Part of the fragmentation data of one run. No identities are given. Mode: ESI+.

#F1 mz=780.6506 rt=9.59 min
59.0625 100
60.0651 7
184.0747 8
195.0342 4
221.0490 4
223.0456 5
239.0502 7
474.3387 5
475.3152 6
551.5023 5
575.5033 9
597.4855 21
715.5778 4
721.4850 33
727.6642 4
733.5777 5
744.4548 11
745.6221 50
763.6108 6
763.6406 6
763.6716 8
778.2349 5

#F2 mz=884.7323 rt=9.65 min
313.2715 2
549.4947 5
573.4848 28
573.7123 1
575.5001 52
577.5229 7
597.4850 1
599.4932 1
601.5102 2
611.4625 3
625.5188 2
849.6929 2
867.7006 15
872.6452 2
881.8972 1
884.7308 100

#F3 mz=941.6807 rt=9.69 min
116.9683 7
152.9908 4
195.0353 100
420.3570 3
429.3512 5
429.3747 4
430.3821 14
446.3780 9
447.3741 4
462.3690 5
595.4741 9
595.4980 8
596.4638 23
603.5358 3
604.5289 5
620.4523 7
621.4785 5
622.4836 13
622.5106 7
640.4782 4
641.5168 6
642.5145 6
747.5790 3
770.6384 3
795.6181 5
796.6201 5
856.5877 4
881.5518 11
881.5965 4
906.7059 4
906.7484 5
921.8379 4
923.6857 9
924.7087 10
924.7469 12
924.7859 15

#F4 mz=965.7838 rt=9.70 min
88.0736 2
139.0739 2
165.0899 3
289.2833 4
307.3009 5
427.3638 9
428.3709 3
429.3719 100
430.3849 5
445.3707 74
487.3809 6
488.3854 4
503.4341 8
769.6083 3
770.6298 5
771.5907 7
771.6194 3
771.6509 6
771.6809 3
795.6221 2
795.6507 6
795.6778 3
796.6674 2
822.6681 12
869.6817 3
880.7083 3
889.7330 5
905.6204 2
907.7261 5
948.7391 4
948.7739 3
948.8268 3

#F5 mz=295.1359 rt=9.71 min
116.9687 60
134.9798 7
152.9892 3
195.0366 98
196.0378 4
237.0835 100

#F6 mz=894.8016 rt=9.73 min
261.2213 6
335.2648 4
337.2752 4
338.2779 4
339.2850 4
575.4948 13
577.5212 35
578.5213 9
579.5255 20
595.4638 13
596.4705 36
597.4761 75
598.4855 80
599.4913 100
600.5164 14
601.5105 18
603.5285 19
603.5662 4
605.5471 8
620.5353 9
621.5336 9
829.6636 5
859.7108 16
859.7620 4
877.7053 96
877.8003 4

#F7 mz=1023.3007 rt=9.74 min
59.0631 5
100.1168 1
184.0619 1
184.0747 4
195.0392 3
289.2112 1
307.2957 2
428.3603 11
428.3775 4
429.3657 1
429.3795 5
430.3870 1
445.3564 2
445.3966 1
487.3823 2
488.3609 1
488.3911 9
488.4224 3
502.4007 1
546.4354 14
546.4500 6
561.4745 1
657.4059 1
718.0695 2
821.6486 2
822.6640 4
829.6983 2
1023.3000 100

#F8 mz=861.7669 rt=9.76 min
313.2747 2
549.4865 54
550.4900 100
551.4969 5
552.5058 8
574.4936 3
575.5053 3
576.5076 6
577.5294 6
578.5217 15
588.4738 4
616.5020 3
828.6850 2
843.7197 2
844.7064 29

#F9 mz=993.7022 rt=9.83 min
116.9690 5
195.0359 100
293.2263 4
646.4958 3
647.5049 31
648.5015 58
695.4945 2
696.5010 3
799.6476 4
841.7042 7
847.6636 3
848.6682 3
849.7203 3
901.7242 53
933.5934 2
976.7370 8
976.7960 5

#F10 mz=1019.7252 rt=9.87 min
116.9689 6
195.0362 100

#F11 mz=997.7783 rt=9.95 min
116.9689 6
165.0932 3
195.0355 89
196.0410 19
197.0401 2
221.0827 3
370.1173 3
429.3694 100
430.3751 3
445.3682 9
488.4199 3
824.6804 3
915.6816 4
937.5776 2
937.6378 3
937.7122 2

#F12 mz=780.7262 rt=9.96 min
183.1751 2
265.2533 2
481.4249 100
493.4258 17
495.4378 38
507.4385 67
509.4553 45
521.4559 91
523.4710 6
535.4720 66
537.4860 14
549.4872 27
563.5013 93
577.5165 28
591.5325 12
745.6288 3
763.6776 4

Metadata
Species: Homo sapiens
Study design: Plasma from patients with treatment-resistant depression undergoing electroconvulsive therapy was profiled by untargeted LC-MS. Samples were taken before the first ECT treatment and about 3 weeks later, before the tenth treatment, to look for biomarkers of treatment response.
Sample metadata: material: blood plasma; clinical group: treatment-resistant depression; treatment: electroconvulsive therapy; method: QTOF positive mode; time: about 3 weeks, before tenth ECT
Data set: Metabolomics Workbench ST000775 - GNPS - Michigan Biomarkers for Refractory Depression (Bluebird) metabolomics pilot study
